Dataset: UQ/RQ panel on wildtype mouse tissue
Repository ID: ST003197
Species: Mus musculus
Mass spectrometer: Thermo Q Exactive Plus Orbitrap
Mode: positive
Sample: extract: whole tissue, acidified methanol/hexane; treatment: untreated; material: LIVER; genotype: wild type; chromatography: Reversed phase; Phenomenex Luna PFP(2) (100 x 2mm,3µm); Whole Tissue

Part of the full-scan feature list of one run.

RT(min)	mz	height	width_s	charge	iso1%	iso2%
7.00	660.498	1.7e4	24	-	-	-
7.02	621.438	2.7e4	27	-	-	-
7.02	793.593	1.9e4	5	-	-	-
7.03	835.585	1.8e4	24	-	-	-
7.03	838.622	1.4e4	7	-	-	-
7.05	927.679	2.5e4	4	-	-	-
7.05	672.536	1.7e4	6	-	-	-
7.06	783.593	1.6e4	4	-	-	-
7.06	964.729	1.3e4	7	-	-	-
7.07	855.624	1.8e4	6	-	-	-
7.07	658.517	1.8e4	9	-	-	-
7.08	677.484	1.6e4	2	-	-	-
7.09	973.771	2.0e4	6	-	-	-
7.09	853.726	1.8e4	6	-	-	-
7.09	829.621	1.6e4	40	-	-	-
7.09	759.564	1.6e4	14	-	-	-
7.09	693.477	1.5e4	12	-	-	-
7.10	872.765	2.1e4	21	-	-	-
7.10	635.459	1.9e4	42	-	-	-
7.10	973.753	1.6e4	10	-	-	-
7.10	614.480	1.3e4	15	-	-	-
7.11	942.722	1.7e4	7	-	-	-
7.11	674.497	1.6e4	39	-	-	-
7.11	821.617	1.3e4	11	-	-	-
7.11	643.438	1.3e4	11	-	-	-
7.12	927.692	3.0e4	10	-	-	-
7.12	951.697	2.8e4	26	-	-	-
7.12	950.677	2.3e4	7	-	-	-
7.12	858.668	2.3e4	54	-	-	-
7.12	953.713	2.3e4	39	-	-	-
7.12	837.602	2.2e4	5	-	-	-
7.12	797.554	1.9e4	4	-	-	-
7.12	738.503	1.9e4	12	1	67	-
7.12	930.666	1.9e4	9	-	-	-
7.12	793.583	1.9e4	23	-	-	-
7.12	864.656	1.7e4	10	-	-	-
7.12	825.597	1.6e4	6	1	62	106
7.12	961.719	1.5e4	10	-	-	-
7.12	760.581	1.5e4	11	-	-	-
7.12	731.548	1.4e4	12	-	-	-
7.12	800.579	1.4e4	10	-	-	-
7.13	629.476	2.6e4	49	-	-	-
7.16	874.795	1.7e4	7	1	48	-
7.17	879.646	3.3e4	18	1	62	-
7.17	949.695	3.0e4	6	-	-	-
7.17	839.664	2.8e4	4	1	69	-
7.17	855.636	2.7e4	24	-	-	-
7.17	785.561	2.5e4	3	-	-	-
7.17	727.453	2.4e4	107	-	-	-
7.17	687.446	2.0e4	28	-	-	-
7.17	769.594	1.7e4	17	-	-	-
7.17	877.738	1.6e4	14	-	-	-
7.17	961.732	1.4e4	5	-	-	-
7.17	835.595	1.4e4	9	1	84	-
7.17	803.592	1.4e4	14	-	-	-
7.18	928.701	2.1e4	14	-	-	-
7.20	635.455	2.0e4	21	-	-	-
7.20	904.657	1.4e4	6	-	-	-
7.20	733.543	1.4e4	57	-	-	-
7.21	639.412	2.0e4	88	-	-	-
7.21	675.500	1.6e4	7	-	-	-
7.21	713.431	1.5e4	4	-	-	-
7.21	605.421	1.5e4	4	-	-	-
7.21	955.717	1.4e4	27	-	-	-
7.21	730.559	1.4e4	10	-	-	-
7.22	626.668	3.1e4	22	1	39	-
7.22	723.507	1.7e4	106	1	33	-
7.23	766.525	2.2e4	17	-	-	-
7.23	674.503	1.8e4	4	-	-	-
7.23	880.757	1.6e4	18	-	-	-
7.24	899.713	2.2e4	4	-	-	-
7.24	839.674	2.1e4	4	-	-	-
7.24	837.597	2.0e4	11	-	-	-
7.24	827.606	1.9e4	13	-	-	-
7.24	888.778	1.8e4	4	-	-	-
7.24	659.533	1.6e4	7	-	-	-
7.24	952.702	1.5e4	6	-	-	-
7.24	833.586	1.5e4	8	1	46	-
7.24	861.629	1.5e4	7	-	-	-
7.24	814.619	1.4e4	12	-	-	-
7.25	929.675	3.3e4	6	-	-	-
7.25	645.453	2.9e4	38	-	-	-
7.25	949.686	2.5e4	5	-	-	-
7.25	773.566	2.4e4	42	-	-	-
7.25	641.357	2.2e4	31	-	-	-
7.25	649.445	2.1e4	12	1	58	-
7.25	677.484	2.1e4	10	-	-	-
7.25	757.577	2.0e4	23	-	-	-
7.25	901.669	1.9e4	4	-	-	-
7.25	859.687	1.8e4	14	1	55	-
7.25	835.576	1.8e4	5	-	-	-
7.25	752.504	1.8e4	7	-	-	-
7.25	821.607	1.6e4	4	-	-	-
7.25	853.729	1.6e4	10	-	-	-
7.25	788.597	1.5e4	4	-	-	-
7.25	959.705	1.5e4	9	-	-	-
7.26	903.644	2.0e4	5	-	-	-
7.26	856.665	1.6e4	7	-	-	-
7.26	744.577	1.3e4	94	-	-	-
7.28	843.720	1.6e4	11	-	-	-
7.28	767.532	1.4e4	9	-	-	-
7.29	857.667	3.4e4	17	1	68	-
7.29	669.424	3.1e4	103	-	-	-
7.29	927.699	2.8e4	9	-	-	-
7.29	811.578	2.7e4	18	-	-	-
7.29	657.507	2.5e4	6	-	-	-
7.29	631.479	2.2e4	52	-	-	-
7.29	950.689	2.0e4	10	-	-	-
7.29	825.594	1.9e4	6	1	45	-
7.29	672.531	1.8e4	17	-	-	-
7.29	856.651	1.7e4	28	-	-	-
7.29	802.599	1.7e4	16	-	-	-
7.29	795.593	1.6e4	13	-	-	-
7.29	864.649	1.6e4	40	-	-	-
7.29	970.730	1.3e4	22	-	-	-
7.30	832.245	1.8e4	15	-	-	-
7.30	810.567	1.4e4	19	-	-	-
7.30	969.716	1.3e4	7	-	-	-
7.31	916.686	2.6e4	18	-	-	-
7.33	785.573	2.6e4	15	-	-	-
7.33	835.590	1.9e4	4	-	-	-
7.33	675.511	1.8e4	5	-	-	-
7.33	879.755	1.6e4	6	-	-	-
7.34	839.666	2.2e4	7	-	-	-
7.34	635.465	1.7e4	5	-	-	-
7.36	890.663	2.7e4	10	-	-	-
7.36	825.572	1.8e4	7	-	-	-
7.36	614.490	1.7e4	40	-	-	-
7.36	731.549	1.5e4	7	-	-	-
7.39	967.708	1.8e4	17	-	-	-
7.40	879.624	3.3e4	5	-	-	-
7.41	677.472	2.9e4	23	-	-	-
7.42	821.599	1.5e4	7	-	-	-
7.42	674.499	1.4e4	25	-	-	-
7.42	769.595	1.4e4	2	-	-	-
7.44	975.771	1.9e4	22	1	71	-
7.44	788.606	1.7e4	35	-	-	-
7.45	857.660	3.0e4	9	-	-	-
7.45	837.609	2.2e4	9	-	-	-
7.45	601.521	1.8e4	30	1	34	-
7.45	793.579	1.5e4	15	-	-	-
7.46	926.737	2.7e4	12	-	-	-
7.46	811.572	2.6e4	10	-	-	-
7.46	967.725	2.3e4	10	-	-	-
7.46	835.587	1.9e4	20	-	-	-
7.46	809.561	1.7e4	10	-	-	-
7.46	693.469	1.4e4	11	-	-	-
7.47	903.646	2.2e4	6	-	-	-
7.47	839.673	2.2e4	4	-	-	-
7.47	659.528	1.9e4	14	-	-	-
7.47	632.637	1.6e4	12	-	-	-
7.47	666.647	1.6e4	7	-	-	-
7.48	797.567	1.8e4	19	-	-	-
7.48	675.500	1.6e4	7	-	-	-
7.48	859.676	1.5e4	18	-	-	-
7.48	874.790	1.4e4	14	-	-	-
7.48	942.270	1.4e4	8	-	-	-
7.49	759.564	1.4e4	15	-	-	-
7.50	841.697	3.3e4	28	-	-	-
7.50	965.720	2.6e4	20	1	85	-
7.50	813.604	2.4e4	14	-	-	-
7.50	929.263	2.1e4	9	1	77	-
7.50	610.585	2.0e4	7	-	-	-
7.50	827.602	1.8e4	12	-	-	-
7.50	672.520	1.5e4	4	-	-	-
7.50	687.450	1.4e4	5	-	-	-
7.50	760.576	1.3e4	3	-	-	-
7.51	916.702	2.8e4	6	-	-	-
7.51	888.770	2.4e4	4	-	-	-
7.51	843.718	1.7e4	9	1	59	-
7.51	757.590	1.7e4	10	-	-	-
7.52	653.455	3.4e4	17	-	-	-
7.52	928.722	1.7e4	12	-	-	-
7.53	787.598	2.2e4	5	-	-	-
7.53	605.416	2.1e4	30	-	-	-
7.53	838.618	1.3e4	17	-	-	-
7.54	908.780	3.2e4	4	-	-	-
7.54	903.668	2.2e4	6	-	-	-
7.54	878.801	1.9e4	5	-	-	-
7.54	645.443	1.9e4	9	-	-	-
7.54	648.471	1.7e4	30	-	-	-
7.57	737.544	1.9e4	20	-	-	-
7.57	688.530	1.9e4	71	-	-	-
7.57	732.551	1.7e4	36	-	-	-
7.57	788.599	1.6e4	4	-	-	-
7.57	758.574	1.3e4	20	-	-	-
7.58	916.723	3.4e4	6	-	-	-
7.58	839.665	2.6e4	12	-	-	-
7.58	926.709	2.2e4	7	-	-	-
7.59	850.798	3.2e4	9	-	-	-
7.59	785.568	2.5e4	23	-	-	-
7.59	880.624	2.1e4	10	-	-	-
7.59	837.596	2.0e4	5	-	-	-
7.59	783.615	2.0e4	4	-	-	-
7.59	675.513	1.5e4	5	-	-	-
7.59	656.504	1.3e4	21	-	-	-
7.61	673.492	2.1e4	6	-	-	-
7.61	666.462	1.7e4	28	-	-	-
7.61	851.786	1.5e4	8	-	-	-
7.62	667.458	1.8e4	18	-	-	-
